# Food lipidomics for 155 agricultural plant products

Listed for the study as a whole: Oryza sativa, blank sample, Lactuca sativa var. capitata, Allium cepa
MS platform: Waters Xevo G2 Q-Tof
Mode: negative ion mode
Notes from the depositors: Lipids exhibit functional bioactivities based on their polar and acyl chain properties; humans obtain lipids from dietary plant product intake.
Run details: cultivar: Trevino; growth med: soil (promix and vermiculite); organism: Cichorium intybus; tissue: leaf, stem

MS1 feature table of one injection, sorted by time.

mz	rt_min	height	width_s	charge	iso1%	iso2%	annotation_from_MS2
998.576	3.52	1.9e3	6	1	45	-
741.474	3.55	6.8e4	9	1	43	-
831.507	3.55	7.6e3	8	1	42	-
842.522	3.55	5.6e3	5	-	-	-
839.443	3.55	2.1e3	5	1	33	-
857.519	3.58	3.4e3	9	-	-	-
791.503	3.58	3.2e3	6	1	56	-
355.323	3.58	1.5e3	10	-	-	-
822.530	3.60	1.5e4	6	1	47	-	PC 36:6, C44H76NO8P [M+HCOO]-
791.493	3.60	3.2e3	12	1	57	-
743.489	3.62	6.4e4	10	1	48	-
1488.985	3.62	6.6e3	12	-	-	-
958.587	3.62	2.1e3	6	1	47	-
806.512	3.62	1.2e3	7	-	-	-
1490.985	3.62	1.1e3	7	-	-	-
707.469	3.65	1.9e4	8	1	45	-	C40H68O8P-
817.518	3.68	4.2e4	8	-	-	-
983.597	3.72	8.9e3	8	-	-	-
681.452	3.72	5.5e3	10	1	37	-
1549.061	3.75	3.2e3	10	-	-	-
859.540	3.75	2.1e3	8	1	48	-
721.488	3.75	2.0e3	15	-	-	-
819.529	3.78	5.9e5	8	-	-	-
822.539	3.78	2.1e4	8	-	-	-
824.550	3.78	1.1e4	10	1	56	-	PC 36:5, C44H78NO8P [M+HCOO]-
1520.032	3.78	5.7e3	6	-	-	-
277.218	3.78	3.1e3	12	-	-	-
1522.035	3.78	2.9e3	6	-	-	-
1599.067	3.78	1.8e3	8	1	93	-
1523.058	3.78	1.5e3	17	-	-	-
933.507	3.78	9.0e2	8	-	-	-
745.506	3.82	2.6e4	8	1	41	14	PG 34:2, C40H75O10P [M-H]-
683.471	3.82	1.7e4	10	1	38	-	*OCC(COP(=O)(O)OC)O* with * = 2 chains, 34:3 in total, C38H69O8P [M-H]-
736.497	3.82	1.5e4	12	1	43	9	C41H72NO8P [M-H]-
843.533	3.82	4.6e3	10	-	-	-
794.523	3.82	2.1e3	10	-	-	-
1513.030	3.82	9.9e2	10	-	-	-
959.600	3.85	9.4e4	6	1	54	18
709.485	3.85	1.5e4	10	1	37	-	*OCC(COP(=O)(O)OC)O* with * = 2 chains, 36:4 in total, C40H71O8P [M-H]-
913.596	3.85	9.2e3	6	-	-	-
1430.982	3.85	1.5e3	10	-	-	-
671.461	3.85	7.4e2	8	-	-	-
760.562	3.88	2.3e4	6	1	49	-	C41H78NO11-
719.492	3.88	9.2e3	10	1	54	-	C38H73O10P [M-H]-
795.531	3.88	6.4e3	8	-	-	-
750.533	3.88	1.7e3	10	-	-	-
1461.071	3.88	1.6e3	6	-	-	-
836.545	3.91	3.0e3	6	1	22	-
800.548	3.95	3.4e4	8	1	50	-	PC 34:3, C42H78NO8P [M+HCOO]-
721.506	3.95	1.5e4	8	1	50	46	PG 32:0, C38H75O10P [M-H]-
803.554	3.95	9.4e2	10	-	-	-
821.544	3.98	3.6e4	12	1	53	20
826.564	3.98	2.8e4	10	1	48	16
712.494	3.98	2.2e4	8	1	44	12	PE 34:3, C39H72NO8P [M-H]-
1490.034	3.98	1.2e3	12	-	-	-
775.541	3.98	9.3e2	10	-	-	-
384.360	3.98	8.3e2	12	-	-	-
766.537	3.98	8.2e2	9	-	-	-
685.484	4.01	3.6e4	7	1	39	9	C38H70O8P-
738.510	4.01	2.7e4	8	1	51	15	PE 36:4, C41H74NO8P [M-H]-
747.522	4.01	1.3e4	10	-	-	-	PG 34:1, C40H77O10P [M-H]-
749.529	4.01	1.8e3	8	-	-	-
767.538	4.01	1.2e3	10	-	-	-
861.556	4.05	4.1e3	8	1	41	13
975.631	4.05	7.4e2	8	-	-	-
961.614	4.08	2.0e4	7	1	51	20
711.501	4.08	7.0e3	8	-	-	-	C40H73O8P [M-H]-
699.500	4.08	6.5e3	7	1	56	10	C39H73O8P [M-H]-
598.510	4.08	1.7e3	5	-	-	-
847.555	4.08	1.6e3	13	-	-	-
659.471	4.08	8.6e2	11	-	-	-
847.571	4.11	1.6e3	13	-	-	-
725.514	4.14	2.7e3	8	-	-	-
814.537	4.14	2.1e3	12	-	-	-
743.537	4.14	1.1e3	9	-	-	-
802.563	4.16	4.7e4	7	1	45	13
797.545	4.16	2.2e4	5	1	38	17
1561.127	4.16	1.3e3	3	-	-	-
787.515	4.16	1.2e3	5	1	76	-
816.574	4.16	8.0e2	6	-	-	-
1467.071	4.17	1.8e3	7	-	-	-
714.511	4.19	5.1e4	6	1	47	12	PE 34:2, C39H74NO8P [M-H]-
1472.074	4.19	2.2e3	4	1	79	-
748.526	4.19	1.2e3	9	-	-	-
987.630	4.21	4.6e3	5	1	57	24
1493.078	4.21	2.8e3	8	1	105	41
815.540	4.21	8.1e2	16	-	-	-
823.561	4.23	1.4e4	7	1	57	16
813.527	4.23	1.5e3	9	-	-	-
828.579	4.25	1.5e4	11	1	58	15
687.501	4.25	7.0e3	8	1	45	13	*OCC(COP(=O)(O)OC)O* with * = 2 chains, 34:1 in total, C38H73O8P [M-H]-
740.528	4.29	8.4e3	7	1	51	21	PE 36:3, C41H76NO8P [M-H]-
863.575	4.29	8.3e2	7	-	-	-
749.538	4.31	6.5e3	5	1	51	9	PG 34:0, C40H79O10P [M-H]-
963.630	4.31	4.0e3	4	1	65	-
178.842	4.31	1.8e3	25	-	-	-
180.838	4.31	1.2e3	12	-	-	-
702.517	4.33	8.9e2	8	-	-	-
713.515	4.35	3.0e3	6	-	-	-
176.845	4.35	1.3e3	7	-	-	-
701.509	4.35	1.2e3	9	-	-	-
789.531	4.37	1.7e3	5	-	-	-
854.586	4.37	1.0e3	7	-	-	-
791.531	4.37	8.0e2	5	1	75	-
778.564	4.37	7.7e2	8	-	-	-
799.557	4.39	1.1e4	5	1	47	-
766.538	4.39	1.1e3	6	1	57	-
411.381	4.40	1.0e3	5	-	-	-
728.526	4.40	9.6e2	6	-	-	-
486.396	4.42	1.7e4	4	1	29	-	C31H52NO3-
989.643	4.42	2.5e3	5	1	58	-
1394.911	4.44	2.0e3	5	-	-	-
951.513	4.46	3.2e5	7	1	75	43
965.530	4.46	7.1e3	7	1	91	58
716.527	4.46	4.0e3	8	1	44	10
825.575	4.46	3.5e3	10	-	-	-
969.515	4.46	2.1e3	11	1	42	9
1003.476	4.46	1.4e3	6	-	-	-
943.479	4.49	8.0e2	9	-	-	-
1066.494	4.51	3.0e3	8	1	61	-
1065.491	4.51	2.6e3	9	-	-	-
995.529	4.51	1.5e3	5	1	91	39
990.535	4.51	1.2e3	11	-	-	-
941.484	4.51	9.9e2	9	-	-	-
431.388	4.51	9.0e2	4	-	-	-
1002.543	4.51	8.0e2	7	-	-	-
991.534	4.53	1.4e3	8	-	-	-
804.577	4.55	9.0e3	15	1	51	16
1011.534	4.58	4.4e3	6	1	58	37
109.040	4.58	7.6e2	7	-	-	-
742.541	4.61	5.3e3	5	1	47	14
830.592	4.63	9.9e3	10	1	47	12	PC 36:2, C44H84NO8P [M+HCOO]-
828.586	4.63	8.3e2	5	-	-	-
671.466	4.64	9.2e2	11	-	-	-
768.558	4.65	3.0e3	5	1	44	30
500.408	4.66	1.3e3	5	1	29	-
715.526	4.66	8.7e2	3	-	-	-
801.569	4.68	3.1e3	3	-	-	-
367.360	4.68	1.6e3	5	1	25	-
791.549	4.68	8.7e2	5	1	43	-
581.529	4.68	2.0e3	3	1	37	-
818.567	4.68	1.1e3	4	-	-	-
856.602	4.68	9.7e2	5	1	53	-
670.562	4.72	8.4e2	4	-	-	-
966.531	4.72	8.4e2	5	-	-	-
944.482	4.72	8.0e2	5	-	-	-
951.514	4.72	4.1e4	5	1	75	45
1065.491	4.72	2.0e3	5	1	96	-
990.541	4.72	1.3e3	5	-	-	-
989.547	4.72	1.2e3	3	-	-	-
991.531	4.72	1.2e3	4	1	75	43
965.527	4.72	7.7e2	5	-	-	-
968.507	4.74	2.4e3	4	1	62	-
941.481	4.74	1.2e3	3	1	77	80
1003.477	4.74	9.2e2	5	-	-	-
1019.533	4.74	7.4e2	4	-	-	-
827.582	4.76	1.5e3	8	1	80	-
827.590	4.77	1.5e3	6	1	76	-
828.578	4.77	1.1e3	5	-	-	-
877.641	4.80	3.9e3	6	1	41	13
741.539	4.80	7.7e2	9	-	-	-
860.647	4.82	1.2e4	5	1	48	16	C47H90NO12-
814.641	4.82	6.8e3	5	1	53	14
974.628	4.82	2.2e3	6	1	68	-
850.618	4.83	5.2e3	6	1	49	63
912.613	4.83	2.2e3	6	1	40	-
886.673	4.83	8.5e2	3	-	-	-
856.613	4.83	8.2e2	7	-	-	-
805.589	4.83	8.0e2	7	-	-	-
180.841	4.83	7.4e2	11	-	-	-
814.566	4.88	8.3e2	9	1	49	-
514.428	4.89	2.0e4	5	1	42	7	C33H56NO3-
998.530	4.90	9.3e2	6	-	-	-
935.521	4.92	4.4e3	5	1	81	41
450.349	4.92	8.7e2	6	1	44	-
834.614	4.94	8.9e2	4	-	-	-
100.934	4.95	8.0e2	9	-	-	-
997.516	4.95	1.3e3	11	-	-	-
833.609	4.96	1.1e3	6	-	-	-
695.466	4.96	9.2e2	10	-	-	-
693.452	4.97	9.3e2	1	-	-	-
671.470	4.98	8.5e2	11	-	-	-
832.607	4.98	2.6e3	7	-	-	-
158.976	4.99	7.7e2	13	-	-	-
532.449	4.99	7.4e2	3	-	-	-
531.442	5.00	1.5e3	5	-	-	-
833.612	5.00	9.0e2	6	-	-	-
693.438	5.00	8.6e2	2	1	37	-
802.561	5.00	8.4e2	4	1	59	-
997.522	5.01	1.2e3	9	-	-	-
829.667	5.02	9.6e2	2	-	-	-
891.656	5.03	2.0e3	4	-	-	-
543.464	5.03	8.5e2	2	1	32	-
874.663	5.03	4.4e3	4	1	48	-
866.636	5.03	1.5e3	5	-	-	-
697.469	5.04	8.4e2	2	-	-	-
828.657	5.04	1.7e3	4	-	-	-
892.663	5.04	1.0e3	4	-	-	-
926.629	5.04	9.6e2	5	1	60	18
559.476	5.04	7.4e2	4	-	-	-
